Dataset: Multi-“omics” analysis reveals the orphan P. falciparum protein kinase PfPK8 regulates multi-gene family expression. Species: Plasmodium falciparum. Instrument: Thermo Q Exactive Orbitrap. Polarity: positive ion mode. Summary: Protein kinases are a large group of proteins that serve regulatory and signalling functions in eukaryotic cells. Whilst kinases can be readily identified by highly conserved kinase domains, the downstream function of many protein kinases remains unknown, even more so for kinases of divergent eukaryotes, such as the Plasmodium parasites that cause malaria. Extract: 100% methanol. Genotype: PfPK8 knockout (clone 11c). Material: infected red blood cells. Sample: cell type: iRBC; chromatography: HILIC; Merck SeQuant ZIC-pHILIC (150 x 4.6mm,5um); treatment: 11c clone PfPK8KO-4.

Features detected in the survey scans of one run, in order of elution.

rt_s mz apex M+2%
1017 232.141 1.4e5 -
1018 528.187 5.2e5 10
1018 507.175 1.2e5 -
1021 271.054 8.1e5 -
1022 340.216 4.6e5 -
1022 245.077 2.8e5 -
1022 352.701 1.7e5 -
1022 340.316 1.4e5 -
1022 497.137 1.1e5 -
1023 287.027 1.9e5 -
1024 100.112 2.4e5 -
1024 395.123 2.4e5 -
1027 635.140 9.8e5 -
1027 247.140 2.4e5 -
1027 651.113 2.0e5 -
1027 755.089 1.2e5 -
1029 733.107 4.6e5 23
1029 340.203 1.9e5 -
1029 453.411 1.6e5 -
1029 484.116 1.5e5 -
1030 636.142 2.7e5 -
1030 831.076 2.1e5 -
1031 168.990 1.8e5 -
1031 391.182 1.2e5 -
1032 340.225 2.6e5 -
1034 462.349 1.1e5 -
1036 340.304 3.0e5 -
1038 453.411 1.1e5 -
1039 217.068 1.6e5 -
1039 478.225 1.3e5 -
1041 287.146 1.3e5 -
1043 120.966 1.8e5 -
1045 340.215 3.6e5 -
1045 340.294 2.1e5 -
1045 337.172 1.2e5 -
1047 202.997 1.1e5 -
1048 340.224 2.7e5 -
1050 212.112 7.8e5 -
1050 183.086 4.5e5 -
1050 133.028 3.9e5 -
1050 310.009 3.0e5 -
1050 248.022 2.6e5 -
1050 252.977 2.5e5 -
1050 137.983 2.4e5 -
1050 116.011 1.5e5 -
1050 235.950 1.3e5 -
1050 200.113 1.1e5 -
1050 348.757 1.1e5 -
1052 142.939 2.1e5 -
1052 340.315 1.8e5 -
1053 340.804 1.4e5 -
1055 340.327 1.2e5 -
1057 279.687 2.2e5 -
1057 115.075 1.2e5 -
1060 347.229 6.3e5 -
1060 340.202 2.2e5 -
1060 340.805 1.6e5 -
1061 193.034 1.8e5 -
1062 215.016 1.0e6 -
1062 356.076 9.0e5 -
1062 230.990 2.9e5 -
1062 378.058 2.1e5 -
1067 340.716 1.8e5 -
1067 265.180 1.6e5 -
1068 606.084 9.2e5 5
1068 444.031 1.7e5 -
1068 186.137 1.2e5 -
1069 205.118 5.1e5 -
1069 120.966 1.3e5 -
1070 319.161 2.6e5 -
1070 628.065 1.9e5 -
1071 476.210 2.0e5 -
1073 306.093 3.1e5 -
1076 464.081 6.6e5 -
1076 328.075 1.2e5 -
1081 340.216 2.4e5 -
1082 1054.343 1.3e5 -
1083 120.966 1.5e5 -
1084 242.642 1.2e6 -
1085 340.304 4.2e5 -
1085 262.140 3.4e5 -
1085 340.203 2.2e5 -
1085 453.411 1.6e5 -
1086 279.157 5.4e5 -
1086 446.085 2.5e5 -
1087 302.657 1.3e5 -
1088 466.113 2.2e5 -
1091 304.161 1.1e6 -
1093 340.216 4.6e5 -
1093 340.315 1.9e5 -
1093 453.277 1.7e5 -
1094 276.156 5.0e5 -
1094 337.172 2.0e5 -
1099 340.304 3.8e5 -
1099 392.130 2.0e5 -
1099 340.204 1.9e5 -
1099 453.412 1.3e5 -
1100 340.225 3.6e5 -
1100 453.290 1.2e5 -
1101 340.020 2.8e5 -
